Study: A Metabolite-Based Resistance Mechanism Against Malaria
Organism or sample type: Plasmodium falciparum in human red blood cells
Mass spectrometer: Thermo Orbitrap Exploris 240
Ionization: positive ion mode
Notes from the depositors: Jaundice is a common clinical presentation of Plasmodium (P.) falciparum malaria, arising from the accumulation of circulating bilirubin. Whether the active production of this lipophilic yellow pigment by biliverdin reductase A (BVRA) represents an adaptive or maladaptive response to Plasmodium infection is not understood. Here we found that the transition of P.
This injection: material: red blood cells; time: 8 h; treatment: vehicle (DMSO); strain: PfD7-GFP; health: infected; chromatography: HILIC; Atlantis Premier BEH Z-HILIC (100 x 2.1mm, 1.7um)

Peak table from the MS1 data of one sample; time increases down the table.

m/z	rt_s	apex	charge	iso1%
892.411	857	5.8e4	-	-
204.134	858	2.1e5	-	-
688.501	858	9.3e4	-	-
850.447	858	8.3e4	-	-
897.817	858	8.1e4	-	-
798.157	858	7.8e4	-	-
894.053	858	7.1e4	-	-
798.421	858	6.6e4	-	-
838.051	859	8.5e4	-	-
850.502	859	8.3e4	-	-
890.114	859	8.1e4	-	-
794.629	859	6.9e4	-	-
840.888	859	5.8e4	-	-
842.443	860	1.2e5	-	-
850.224	860	9.6e4	3	82
887.290	860	7.8e4	-	-
796.052	860	7.6e4	-	-
843.999	860	6.9e4	-	-
796.526	861	9.2e4	-	-
799.685	861	7.0e4	-	-
842.499	862	2.0e5	-	-
798.052	862	1.2e5	-	-
796.738	862	1.0e5	-	-
688.547	862	8.6e4	-	-
794.734	862	7.5e4	-	-
836.997	862	5.9e4	-	-
480.260	863	1.7e5	-	-
840.221	863	1.5e5	-	-
798.314	863	1.2e5	-	-
846.941	863	9.9e4	-	-
844.662	863	9.9e4	-	-
887.227	863	9.2e4	-	-
283.018	863	5.9e4	-	-
888.114	864	1.2e5	-	-
888.291	864	1.2e5	-	-
261.036	864	1.2e5	-	-
723.335	864	1.1e5	-	-
838.664	864	9.3e4	3	91
756.450	864	8.7e4	-	-
794.841	864	8.4e4	-	-
798.892	864	7.9e4	-	-
802.156	864	7.7e4	-	-
799.734	864	7.1e4	-	-
846.829	865	2.0e5	-	-
799.475	865	1.9e5	-	-
842.554	865	1.7e5	-	-
840.330	865	1.4e5	3	107
889.585	865	1.3e5	-	-
843.330	865	1.2e5	2	132
842.610	865	1.1e5	-	-
759.601	865	1.1e5	-	-
891.409	865	9.7e4	-	-
888.350	865	9.6e4	-	-
795.577	865	9.3e4	-	-
888.409	865	9.0e4	-	-
796.630	865	8.4e4	-	-
892.116	865	8.2e4	-	-
795.998	865	6.4e4	-	-
721.048	865	6.0e4	-	-
757.451	866	3.5e5	-	-
759.301	866	3.0e5	-	-
721.334	866	2.3e5	-	-
759.451	866	1.8e5	-	-
687.081	866	1.6e5	-	-
838.108	866	1.3e5	-	-
841.942	866	1.3e5	-	-
799.052	866	1.2e5	-	-
480.762	866	8.9e4	-	-
838.942	866	8.6e4	-	-
841.888	866	8.1e4	-	-
225.015	866	7.9e4	-	-
892.293	866	7.5e4	-	-
278.063	866	7.4e4	-	-
898.645	866	6.7e4	-	-
843.053	866	6.6e4	-	-
887.585	866	5.7e4	-	-
799.421	866	2.6e5	-	-
234.144	866	1.5e5	-	-
838.163	866	1.4e5	1	58
892.057	866	1.1e5	-	-
837.997	866	8.8e4	-	-
891.352	866	7.8e4	-	-
793.998	866	7.7e4	-	-
892.820	866	7.6e4	-	-
887.525	866	7.3e4	-	-
858.392	866	6.7e4	-	-
718.010	867	2.2e5	1	25
893.294	867	1.2e5	-	-
850.336	867	1.0e5	-	-
891.703	867	9.3e4	-	-
889.526	867	8.2e4	-	-
798.578	867	6.4e4	-	-
839.552	867	6.3e4	-	-
797.948	868	1.8e5	-	-
796.156	868	1.7e5	-	-
892.174	868	1.6e5	-	-
838.218	868	1.0e5	-	-
843.275	868	1.0e5	-	-
805.688	868	9.1e4	-	-
893.469	868	9.0e4	-	-
